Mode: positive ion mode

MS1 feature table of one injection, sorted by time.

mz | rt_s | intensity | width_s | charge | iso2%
124.958 | 1071 | 2.3e1 | 9 | - | -
124.954 | 1071 | 2.9e1 | 5 | - | -
479.707 | 1071 | 2.1e1 | 8 | - | -
325.814 | 1071 | 1.9e1 | 3 | - | -
130.011 | 1072 | 2.2e1 | 5 | - | -
139.468 | 1072 | 1.9e1 | 4 | - | -
166.983 | 1072 | 1.7e1 | 4 | - | -
339.811 | 1072 | 1.3e1 | 4 | - | -
272.882 | 1072 | 4.0e1 | 3 | - | -
544.669 | 1072 | 1.4e1 | 5 | - | -
354.834 | 1073 | 4.6e1 | 5 | 1 | -
376.803 | 1073 | 1.3e1 | 3 | - | -
525.699 | 1073 | 1.2e1 | 4 | - | -
341.810 | 1073 | 6.5e1 | 4 | - | -
313.813 | 1073 | 5.8e1 | 4 | - | -
426.741 | 1073 | 1.9e1 | 3 | - | -
133.929 | 1074 | 4.0e1 | 2 | - | -
212.883 | 1074 | 2.0e1 | 3 | - | -
215.889 | 1074 | 1.5e1 | 5 | - | -
129.956 | 1074 | 1.9e1 | 8 | - | -
257.898 | 1074 | 1.5e1 | 5 | - | -
137.985 | 1075 | 2.9e1 | 5 | - | -
203.971 | 1075 | 1.9e1 | 2 | - | -
176.970 | 1075 | 1.7e1 | 6 | - | -
398.761 | 1075 | 1.5e1 | 3 | - | -
325.827 | 1075 | 1.3e1 | 3 | - | -
156.971 | 1076 | 4.8e1 | 4 | - | -
113.015 | 1076 | 1.1e1 | 3 | - | -
163.993 | 1076 | 2.5e1 | 7 | - | -
130.007 | 1076 | 2.4e1 | 7 | - | -
146.979 | 1077 | 2.3e1 | 3 | - | -
143.962 | 1077 | 3.5e1 | 5 | - | -
131.972 | 1077 | 2.4e1 | 5 | - | -
276.886 | 1077 | 1.5e1 | 6 | - | -
304.891 | 1078 | 3.3e1 | 5 | - | -
127.454 | 1078 | 1.7e1 | 4 | - | -
272.893 | 1078 | 1.5e1 | 2 | - | -
304.887 | 1078 | 4.9e1 | 5 | - | -
145.932 | 1078 | 4.7e1 | 7 | - | -
110.520 | 1078 | 3.1e1 | 13 | - | -
176.975 | 1078 | 1.9e1 | 6 | - | -
102.011 | 1078 | 1.7e1 | 6 | - | -
148.472 | 1078 | 1.1e1 | 8 | - | -
156.969 | 1079 | 3.9e1 | 8 | - | -
244.870 | 1079 | 2.0e1 | 5 | - | -
144.982 | 1079 | 3.4e1 | 6 | - | -
494.813 | 1079 | 2.7e1 | 6 | - | -
127.969 | 1079 | 2.2e1 | 7 | - | -
109.022 | 1079 | 2.1e1 | 8 | - | -
566.707 | 1079 | 1.4e1 | 3 | - | -
112.959 | 1080 | 5.3e1 | 22 | - | -
263.869 | 1080 | 3.9e1 | 10 | - | -
480.714 | 1080 | 2.8e1 | 7 | - | -
453.776 | 1080 | 6.3e1 | 6 | - | -
512.816 | 1080 | 3.3e1 | 5 | - | -
247.937 | 1080 | 1.1e1 | 3 | - | -
126.964 | 1081 | 3.3e1 | 9 | - | -
318.796 | 1081 | 2.6e1 | 8 | - | -
217.863 | 1081 | 1.3e1 | 4 | - | -
169.980 | 1081 | 4.4e1 | 5 | - | -
247.859 | 1081 | 1.7e1 | 2 | - | -
288.890 | 1081 | 1.7e1 | 7 | - | -
136.460 | 1081 | 1.3e1 | 5 | - | -
244.873 | 1082 | 2.8e1 | 9 | - | -
127.456 | 1082 | 1.6e1 | 3 | - | -
163.993 | 1082 | 1.1e1 | 4 | - | -
185.920 | 1083 | 1.5e1 | 8 | - | -
125.966 | 1083 | 1.1e1 | 5 | - | -
256.888 | 1083 | 3.1e1 | 9 | - | -
143.960 | 1084 | 3.1e1 | 4 | - | -
361.792 | 1084 | 1.9e1 | 6 | - | -
247.940 | 1084 | 1.2e1 | 5 | - | -
169.977 | 1085 | 3.2e1 | 6 | - | -
117.962 | 1085 | 1.2e1 | 5 | - | -
318.791 | 1085 | 3.4e1 | 6 | - | -
597.642 | 1085 | 1.8e1 | 5 | - | -
241.885 | 1086 | 3.6e1 | 8 | - | -
509.721 | 1086 | 3.0e1 | 4 | - | -
260.873 | 1086 | 2.7e1 | 6 | - | -
270.891 | 1086 | 1.9e1 | 4 | - | -
131.971 | 1087 | 2.2e1 | 12 | - | -
136.457 | 1087 | 1.5e1 | 3 | - | -
127.961 | 1088 | 1.3e1 | 4 | - | -
140.955 | 1088 | 2.0e1 | 4 | - | -
217.861 | 1089 | 2.1e1 | 4 | - | -
235.873 | 1090 | 1.3e1 | 6 | - | -
143.959 | 1090 | 4.5e1 | 3 | - | -
115.966 | 1090 | 4.2e1 | 14 | - | -
318.796 | 1090 | 2.9e1 | 6 | - | -
304.889 | 1090 | 2.7e1 | 6 | - | -
156.968 | 1090 | 2.3e1 | 3 | - | -
108.963 | 1091 | 1.3e1 | 6 | - | -
509.720 | 1091 | 2.8e1 | 6 | - | -
140.955 | 1091 | 1.7e1 | 5 | - | -
236.938 | 1091 | 1.2e1 | 5 | - | -
264.871 | 1091 | 1.2e1 | 5 | - | -
248.873 | 1092 | 1.5e1 | 6 | - | -
361.793 | 1092 | 1.2e1 | 4 | - | -
259.892 | 1092 | 4.5e1 | 7 | - | -
512.820 | 1092 | 1.6e1 | 8 | - | -
235.869 | 1092 | 1.4e1 | 4 | - | -
285.888 | 1093 | 1.6e1 | 6 | - | -
117.939 | 1094 | 1.7e1 | 5 | - | -
218.865 | 1094 | 1.5e1 | 6 | - | -
171.990 | 1095 | 1.2e1 | 6 | - | -
235.878 | 1096 | 1.3e1 | 3 | - | -
114.966 | 1097 | 4.0e1 | 12 | - | -
108.959 | 1097 | 1.3e1 | 6 | - | -
158.004 | 1098 | 1.3e1 | 6 | - | -
259.884 | 1098 | 2.3e1 | 5 | - | -
244.868 | 1098 | 2.1e1 | 5 | - | -
135.945 | 1099 | 1.3e1 | 3 | - | -
408.798 | 1100 | 3.7e1 | 5 | - | -
193.923 | 1100 | 1.8e1 | 12 | - | -
112.016 | 1100 | 1.1e1 | 5 | - | -
453.785 | 1101 | 1.7e1 | 7 | - | -
101.967 | 1101 | 1.3e1 | 6 | - | -
143.963 | 1101 | 4.3e1 | 9 | - | -
235.869 | 1101 | 1.7e1 | 8 | - | -
453.777 | 1101 | 1.6e1 | 11 | - | -
137.964 | 1103 | 1.3e1 | 11 | - | -
408.785 | 1104 | 2.8e1 | 13 | - | -
131.972 | 1104 | 1.4e1 | 5 | - | -
291.870 | 1104 | 1.1e1 | 2 | - | -
111.018 | 1105 | 1.3e1 | 5 | - | -
246.865 | 1105 | 6.1e1 | 4 | - | -
125.968 | 1105 | 1.2e1 | 5 | - | -
143.959 | 1106 | 4.5e1 | 39 | - | -
100.506 | 1106 | 1.2e1 | 8 | - | -
135.943 | 1107 | 2.4e1 | 7 | - | -
159.967 | 1108 | 3.4e1 | 15 | - | -
158.006 | 1108 | 1.4e1 | 4 | - | -
112.957 | 1109 | 1.7e1 | 5 | - | -
453.788 | 1109 | 1.4e1 | 6 | - | -
186.955 | 1110 | 3.7e1 | 11 | - | -
146.935 | 1110 | 1.8e1 | 3 | - | -
142.960 | 1111 | 4.6e1 | 8 | - | -
303.886 | 1111 | 1.4e1 | 4 | - | -
263.863 | 1111 | 2.2e1 | 5 | - | -
111.973 | 1112 | 1.9e1 | 3 | - | -
143.963 | 1113 | 3.9e1 | 5 | - | -
235.874 | 1113 | 1.1e1 | 5 | - | -
154.964 | 1113 | 1.3e1 | 4 | - | -
114.963 | 1114 | 2.6e1 | 3 | - | -
117.939 | 1115 | 3.4e1 | 7 | - | -
100.933 | 1115 | 2.6e1 | 27 | - | -
363.784 | 1115 | 1.6e1 | 6 | - | -
112.960 | 1116 | 2.3e1 | 5 | - | -
135.948 | 1117 | 3.0e1 | 5 | - | -
146.937 | 1117 | 2.8e1 | 7 | - | -
115.964 | 1117 | 1.4e1 | 5 | - | -
154.969 | 1117 | 1.3e1 | 6 | - | -
258.885 | 1117 | 4.2e1 | 12 | - | -
246.869 | 1117 | 4.1e1 | 3 | - | -
139.963 | 1118 | 3.3e1 | 13 | - | -
186.957 | 1119 | 4.1e1 | 8 | - | -
135.944 | 1119 | 3.4e1 | 2 | - | -
263.868 | 1119 | 2.3e1 | 6 | - | -
137.969 | 1119 | 1.1e1 | 8 | - | -
112.954 | 1120 | 1.1e1 | 8 | - | -
182.981 | 1122 | 2.3e1 | 6 | - | -
111.967 | 1122 | 1.1e1 | 3 | - | -
128.951 | 1123 | 5.4e1 | 32 | - | -
143.962 | 1123 | 4.6e1 | 6 | - | -
241.883 | 1124 | 1.9e1 | 5 | - | -
163.938 | 1124 | 1.7e1 | 4 | - | -
142.965 | 1125 | 3.2e1 | 5 | - | -
159.967 | 1125 | 2.0e1 | 10 | - | -
146.936 | 1125 | 2.8e1 | 9 | - | -
263.864 | 1125 | 2.0e1 | 5 | - | -
408.782 | 1126 | 1.8e1 | 7 | - | -
145.932 | 1126 | 4.5e1 | 8 | - | -
246.857 | 1128 | 2.4e1 | 3 | - | -
263.866 | 1130 | 2.0e1 | 5 | - | -
112.958 | 1131 | 1.4e1 | 2 | - | -
158.009 | 1132 | 1.1e1 | 8 | - | -
246.867 | 1133 | 2.1e1 | 3 | - | -
186.958 | 1134 | 3.0e1 | 5 | - | -
107.949 | 1134 | 2.6e1 | 5 | - | -
114.971 | 1134 | 1.7e1 | 7 | - | -
111.970 | 1134 | 1.0e1 | 7 | - | -
100.929 | 1135 | 1.5e1 | 5 | - | -
139.966 | 1136 | 2.5e1 | 5 | - | -
130.968 | 1137 | 4.1e1 | 13 | - | -
107.953 | 1138 | 2.0e1 | 2 | - | -
195.907 | 1138 | 1.3e1 | 5 | - | -
163.943 | 1139 | 1.6e1 | 5 | - | -
246.863 | 1141 | 1.8e1 | 5 | - | -
146.935 | 1142 | 2.7e1 | 10 | - | -
114.966 | 1143 | 1.5e1 | 7 | - | -
453.782 | 1143 | 1.4e1 | 4 | - | -
186.960 | 1143 | 2.3e1 | 8 | - | -
263.867 | 1143 | 1.8e1 | 6 | - | -
163.941 | 1144 | 2.1e1 | 5 | - | -
158.961 | 1145 | 6.1e1 | 22 | - | -
142.957 | 1146 | 1.8e1 | 3 | - | -
143.959 | 1147 | 3.7e1 | 11 | - | -
107.951 | 1147 | 2.6e1 | 19 | - | -
115.964 | 1148 | 1.2e1 | 3 | - | -
142.962 | 1148 | 2.0e1 | 7 | - | -
